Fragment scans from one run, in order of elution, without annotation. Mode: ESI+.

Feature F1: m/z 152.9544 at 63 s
intense (33-100%) at m/z 116.932	117.928	134.944.
moderate (8-33%) at m/z 96.003	97.064	110.977	117.058	118.931	118.950	121.085	134.092	135.102	136.110	151.132	152.954.
faint (0-8%) at m/z 136.951.

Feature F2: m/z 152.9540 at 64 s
intense (33-100%) at m/z 116.933	134.944	135.096	152.955.
moderate (8-33%) at m/z 93.048	103.054	117.928	118.926	128.050	135.942	151.134.

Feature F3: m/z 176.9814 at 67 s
intense (33-100%) at m/z 120.954	122.950	138.953	140.963	156.963	158.974	174.981	176.984.
moderate (8-33%) at m/z 98.974	99.954	116.933	116.998	123.948	125.012	134.940	135.944	136.969	137.963	139.954	141.966	150.956	152.951	154.953	160.968	163.962	163.982	170.959	172.952.

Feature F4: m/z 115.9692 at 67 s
intense (33-100%) at m/z 97.992	114.091.

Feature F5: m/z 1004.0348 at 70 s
intense (33-100%) at m/z 944.001.
moderate (8-33%) at m/z 84.912	732.749	743.297	816.894	829.198	839.614	855.594	870.656	892.174	920.718	922.531	924.000	927.700	932.313	944.161	944.982	945.037	946.000	948.743	951.479	960.561.
faint (0-8%) at m/z 585.949	944.402	944.628	946.201	962.697.

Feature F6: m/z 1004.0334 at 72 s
intense (33-100%) at m/z 944.004.
moderate (8-33%) at m/z 410.190	748.776	806.665	823.774	838.410	868.625	902.589	943.766	944.084	945.001	946.004.
faint (0-8%) at m/z 840.307	853.709	944.310	945.142	945.319	946.445	948.099	950.632	952.664.

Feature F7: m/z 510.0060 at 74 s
intense (33-100%) at m/z 107.968	272.881	336.969	338.923	343.079	370.901	372.335	377.796	379.333	379.965	381.383	381.904	382.880	388.892	389.812	389.906	396.849	402.327	410.835	418.816	425.202	427.301	436.907	454.337	464.318	467.359	480.992	482.416.

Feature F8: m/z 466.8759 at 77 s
intense (33-100%) at m/z 102.054	150.094	248.903	251.939	284.874	290.898	292.900	310.921	313.356	323.240	325.365	334.169	334.866	342.880	352.878	360.941	366.920	368.890	370.891	371.812	372.903	373.337	374.415	378.858	388.783	388.898	408.828	434.394.

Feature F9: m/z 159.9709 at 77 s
intense (33-100%) at m/z 85.931	88.951	95.017	97.992	106.064	115.922	116.931	117.054	118.935	120.942	120.960	122.949	124.976	126.040	132.066	138.969	140.954	144.044	145.051	148.043	154.951	156.974.
moderate (8-33%) at m/z 123.033.
faint (0-8%) at m/z 98.061.

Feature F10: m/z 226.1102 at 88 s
intense (33-100%) at m/z 109.067	126.055	138.973	164.926	176.987	186.966	202.952	226.110.
moderate (8-33%) at m/z 96.044	100.944	110.975	116.953	116.987	133.066	142.956	152.952	160.989	162.134	162.941	163.942	169.077	173.935	188.994	189.103	192.948	200.950	204.941	204.976.

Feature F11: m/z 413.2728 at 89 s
intense (33-100%) at m/z 152.954	189.021	243.868	273.822	292.898	297.902	304.353	304.867	310.923	311.899	318.895	320.897	324.221	329.373	332.871	334.867	336.900	352.885	358.864	364.869	365.207	365.861	368.892	370.886	372.885	378.102	388.901	390.891.

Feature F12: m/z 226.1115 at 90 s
intense (33-100%) at m/z 116.936	124.092	126.055	127.060	127.946	135.092	136.051	136.955	143.959	164.081	165.945	167.085	168.932	169.948	182.985	183.955	183.985	184.977	185.932	186.966	191.946	192.023	197.926	199.998	208.098	209.929	212.942	226.112.
